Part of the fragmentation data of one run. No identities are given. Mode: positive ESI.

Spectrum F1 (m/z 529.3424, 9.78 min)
515.3322: 133
473.3148: 434
418.2570: 201
418.2259: 142
417.2555: 497
394.3036: 153
386.9843: 133
362.2332: 140
362.1975: 220
361.1921: 999
314.0862: 126
305.1321: 192
221.1370: 122
165.0477: 116

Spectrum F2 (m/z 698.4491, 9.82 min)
698.4478: 999
695.9556: 237
695.4418: 223
689.3638: 157
556.3939: 152
501.8443: 180
271.1651: 147
261.1736: 357
233.1740: 193
229.1482: 391
203.1248: 203
200.1277: 265
184.0744: 675
115.0750: 150

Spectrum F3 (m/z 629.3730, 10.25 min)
629.3762: 999
627.4883: 89
557.3045: 91
530.3735: 89
500.3719: 82
429.3435: 110
346.1824: 91
322.3596: 93
298.1834: 82
157.8177: 100
144.9773: 133
133.0850: 114
95.0877: 93
93.0786: 112

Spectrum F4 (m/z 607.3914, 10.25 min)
607.3951: 377
605.4038: 165
552.3387: 216
551.3275: 238
497.2866: 196
496.2700: 533
495.2657: 999
440.2072: 137
439.2038: 539
309.3281: 123
299.3012: 269
282.2763: 252
259.2085: 137
145.0922: 129

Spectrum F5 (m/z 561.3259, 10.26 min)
561.3236: 812
559.5148: 243
559.3870: 489
515.3160: 131
427.3523: 127
423.3551: 137
327.3354: 360
310.3097: 999
299.3062: 322
282.2786: 904
281.2932: 506
258.1375: 141
193.1174: 123
151.0447: 151

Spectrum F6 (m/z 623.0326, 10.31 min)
623.0306: 588
621.3824: 481
620.3651: 879
604.5990: 474
567.3211: 550
522.1366: 405
512.2621: 595
511.2630: 417
471.3416: 493
329.1573: 430
265.2732: 708
264.2662: 999
137.0907: 455
123.1197: 386

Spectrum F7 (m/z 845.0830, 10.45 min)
845.0831: 612
843.5562: 248
843.5062: 225
842.5980: 271
780.5459: 267
684.6486: 196
331.2305: 234
273.1829: 261
244.1674: 292
215.1423: 273
186.1276: 463
184.0730: 250
175.1321: 298
117.0931: 999

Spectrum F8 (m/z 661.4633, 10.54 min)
661.4637: 965
659.6029: 161
582.0536: 141
495.2555: 173
490.3660: 183
489.3521: 999
467.3587: 149
448.1951: 135
408.2398: 139
405.2223: 275
195.0989: 209
101.0754: 129
96.0903: 147
81.0677: 151

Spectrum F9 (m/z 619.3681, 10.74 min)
619.3651: 999
616.5804: 428
575.5800: 285
573.3743: 285
560.5038: 324
540.9922: 280
540.0051: 500
393.9732: 395
349.9654: 296
338.3496: 346
264.2650: 911
205.0105: 280
145.0923: 368
143.0880: 329

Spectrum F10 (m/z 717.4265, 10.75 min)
717.4234: 595
704.4072: 427
703.4091: 489
702.4021: 908
670.4079: 553
669.4031: 939
578.5247: 381
577.5247: 466
575.5107: 412
518.4912: 661
497.2821: 274
282.2832: 257
264.2681: 999
252.2668: 290

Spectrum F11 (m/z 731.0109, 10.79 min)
727.9592: 273
633.4891: 138
615.4958: 294
545.4207: 151
544.9844: 145
531.2205: 158
435.8508: 138
293.1961: 158
206.1360: 165
184.0741: 999
119.8598: 172
116.0794: 142
100.0828: 156
87.0465: 136

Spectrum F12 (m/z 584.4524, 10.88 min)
582.3655: 513
533.3687: 552
438.2820: 559
386.3596: 447
311.2958: 579
299.3037: 697
282.2818: 605
281.3021: 880
274.1657: 999
174.0681: 434
124.1155: 914
115.0796: 440
100.0788: 434
87.0502: 592

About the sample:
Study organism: Homo sapiens
Instrument: maXis
Preparation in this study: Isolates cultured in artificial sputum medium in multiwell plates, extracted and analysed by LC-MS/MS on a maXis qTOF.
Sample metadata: material: culture; medium: artificial sputum medium
Study: CF Strains ASM Media
